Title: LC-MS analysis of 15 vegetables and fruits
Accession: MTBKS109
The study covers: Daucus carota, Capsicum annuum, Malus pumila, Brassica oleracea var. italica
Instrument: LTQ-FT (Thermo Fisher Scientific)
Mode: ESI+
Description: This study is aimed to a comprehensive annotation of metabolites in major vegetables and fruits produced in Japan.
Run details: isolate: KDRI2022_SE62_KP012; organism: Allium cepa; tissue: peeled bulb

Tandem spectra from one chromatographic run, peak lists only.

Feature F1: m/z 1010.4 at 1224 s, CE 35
325.1:999 686.1:974 342.7:540 847.5:455 848.1:375 344.3:364 596.2:341 759.1:310 524.3:267 515.3:154

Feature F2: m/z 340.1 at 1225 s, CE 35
321.9:999 214.0:406 303.8:184 232.1:97 250.0:57 255.8:29 303.1:22

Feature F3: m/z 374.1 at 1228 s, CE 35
182.0:999 165.0:129 136.0:48 146.9:22

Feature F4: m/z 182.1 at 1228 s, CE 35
165.0:999 135.9:253

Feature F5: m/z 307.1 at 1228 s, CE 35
217.0:999 177.9:67

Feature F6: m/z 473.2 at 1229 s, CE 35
274.0:999 291.9:134 238.1:76 256.0:59 182.0:40 226.1:27

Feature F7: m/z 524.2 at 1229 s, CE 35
182.0:999 165.0:147 361.8:22

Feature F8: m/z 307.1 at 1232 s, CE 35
217.0:999 178.0:58

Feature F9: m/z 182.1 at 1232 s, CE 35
164.9:999 136.0:244

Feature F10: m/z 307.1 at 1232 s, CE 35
218.0:999 217.0:473 178.9:71 177.9:41

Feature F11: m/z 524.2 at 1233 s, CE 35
182.0:999 164.9:208 344.2:29 361.6:24

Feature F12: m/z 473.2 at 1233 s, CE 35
274.1:999 291.8:156 238.0:93 344.0:71 256.1:65

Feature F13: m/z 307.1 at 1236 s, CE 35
217.0:999 177.9:62

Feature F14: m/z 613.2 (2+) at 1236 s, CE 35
307.0:999 217.0:267 349.3:39 484.1:30 355.3:26 523.1:25 354.7:25 431.3:25 255.7:23

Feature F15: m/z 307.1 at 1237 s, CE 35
218.0:999 217.0:415 179.0:63 177.9:40

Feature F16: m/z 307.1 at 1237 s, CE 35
217.0:999 219.0:282 218.0:148 180.0:71

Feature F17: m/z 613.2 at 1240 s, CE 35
307.0:999 217.1:353 484.3:34 595.3:30

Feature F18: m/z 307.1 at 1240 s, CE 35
218.1:999 217.0:427 178.9:58 178.0:41

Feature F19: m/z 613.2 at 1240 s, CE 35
485.2:999 410.1:569 380.2:569 217.0:452 305.2:444 524.2:427 356.3:412 307.3:400 251.0:325 596.0:278

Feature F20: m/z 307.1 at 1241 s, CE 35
217.0:999 219.1:298 218.0:127 180.1:73

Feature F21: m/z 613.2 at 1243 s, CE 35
307.1:999 217.1:283 484.0:43

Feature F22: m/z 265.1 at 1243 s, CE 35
135.9:999 118.9:824 248.1:91 247.0:21

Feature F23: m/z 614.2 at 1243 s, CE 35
485.1:999 596.0:476 356.2:449 216.8:393 475.2:356 208.8:355 289.3:279 467.0:219 288.4:204 307.3:166

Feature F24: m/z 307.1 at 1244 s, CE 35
217.0:999 219.0:293 218.0:153 180.0:76

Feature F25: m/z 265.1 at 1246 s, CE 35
135.8:999 118.9:866 248.0:83 247.0:20

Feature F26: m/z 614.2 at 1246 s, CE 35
485.2:999 380.1:476 467.4:150 539.2:141 350.4:133 596.0:110 484.1:103 217.2:97 305.3:72 274.1:59

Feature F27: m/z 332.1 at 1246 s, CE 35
314.1:999 170.0:83 152.1:65 107.9:25 135.9:21

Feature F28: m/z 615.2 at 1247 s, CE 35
381.0:999 309.0:916 374.1:501 357.0:366 218.0:305 307.1:289 570.7:282 499.5:273 596.9:238 545.4:170

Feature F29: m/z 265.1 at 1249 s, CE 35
135.8:999 118.9:849 248.0:86 247.0:26

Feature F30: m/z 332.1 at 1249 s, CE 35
314.1:999 170.0:85 151.9:69 108.0:25

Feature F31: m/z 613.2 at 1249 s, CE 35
486.3:999 218.0:997 307.4:821 527.7:591 333.0:357 308.2:337 332.3:298 597.7:294 270.2:259 381.2:239

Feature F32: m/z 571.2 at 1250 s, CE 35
361.1:999 552.8:968 307.2:834 286.1:833 480.8:813 441.3:455 553.8:412 440.5:408 390.1:406 551.7:351

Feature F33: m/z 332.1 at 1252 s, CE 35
314.1:999 170.0:85 152.0:70 107.9:25

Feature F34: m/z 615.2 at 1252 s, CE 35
307.0:999 217.1:969 331.9:564 524.1:434 275.6:299 468.1:285 308.9:268 539.6:191 596.6:171 485.1:152

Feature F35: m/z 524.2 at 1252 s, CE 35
182.0:999 165.0:157 506.2:29 361.6:26 434.1:26

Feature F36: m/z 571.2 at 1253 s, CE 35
307.1:999 412.4:487 553.2:374 342.2:329 442.1:320 394.3:280 440.1:253 278.2:185 337.2:150 389.8:131

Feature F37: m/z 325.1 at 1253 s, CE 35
268.1:999 269.2:247 288.8:81 212.0:37 196.0:20

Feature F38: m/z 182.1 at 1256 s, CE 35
164.9:999 136.0:259

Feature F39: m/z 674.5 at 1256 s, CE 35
545.2:999 582.1:866 421.5:865 584.0:397 392.1:235

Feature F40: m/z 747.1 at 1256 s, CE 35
566.2:999 632.2:827 657.1:599 567.2:555 618.0:480 604.2:393 624.2:385 615.9:377 728.3:145

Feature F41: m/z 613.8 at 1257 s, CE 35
307.1:999 485.1:570 380.1:426 217.2:414 484.3:328 523.2:224 505.1:179 269.2:155 349.2:114 250.9:110

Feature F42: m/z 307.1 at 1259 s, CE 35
217.0:999 178.0:68

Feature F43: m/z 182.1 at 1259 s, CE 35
164.9:999 135.9:253

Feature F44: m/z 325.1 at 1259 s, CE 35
268.1:999 269.2:239 288.8:105 212.0:31 270.9:30 307.0:21

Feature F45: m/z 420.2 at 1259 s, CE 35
182.0:999 165.0:213 136.0:83 147.1:37

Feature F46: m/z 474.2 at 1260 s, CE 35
345.1:999 311.8:714 294.0:374 456.4:247 325.0:198 376.2:176 286.1:165 230.0:127 257.0:112 307.1:99

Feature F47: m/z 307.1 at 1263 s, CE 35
217.0:999 178.0:65

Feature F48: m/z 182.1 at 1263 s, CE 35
164.9:999 136.0:252

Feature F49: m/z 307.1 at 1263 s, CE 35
218.0:999 217.0:467 179.0:76 177.9:44

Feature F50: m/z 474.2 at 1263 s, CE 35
294.2:999 344.9:894 311.4:810 456.0:790 312.1:622 324.8:534 309.4:325 288.7:306 342.0:241 308.0:142

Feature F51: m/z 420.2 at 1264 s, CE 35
182.0:999 165.0:137 135.9:83 402.1:37

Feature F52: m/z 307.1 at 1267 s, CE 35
217.0:999 178.0:72

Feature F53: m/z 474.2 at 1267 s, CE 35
456.1:999 312.0:944 384.0:620 345.1:513 258.5:257 293.7:247 162.7:203 454.1:164 324.9:154 294.3:127

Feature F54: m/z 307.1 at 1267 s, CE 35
218.0:999 217.0:431 179.0:92 177.9:47

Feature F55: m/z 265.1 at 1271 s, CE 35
135.8:999 118.8:859 248.0:86 247.1:25

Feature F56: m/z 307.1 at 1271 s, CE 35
218.1:999 217.0:468 179.0:87 178.0:56 290.1:29

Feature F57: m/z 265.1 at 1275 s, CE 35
135.9:999 118.9:913 248.1:91 247.0:24 202.0:22

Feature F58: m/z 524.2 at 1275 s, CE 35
182.0:999 164.9:105 395.1:24

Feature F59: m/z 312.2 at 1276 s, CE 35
132.0:999 294.2:339 270.9:325 181.9:175 266.1:136 183.0:108 267.0:76 291.9:65 276.1:54 293.3:32

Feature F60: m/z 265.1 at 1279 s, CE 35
135.8:999 118.8:863 248.0:112 247.0:35 202.1:21
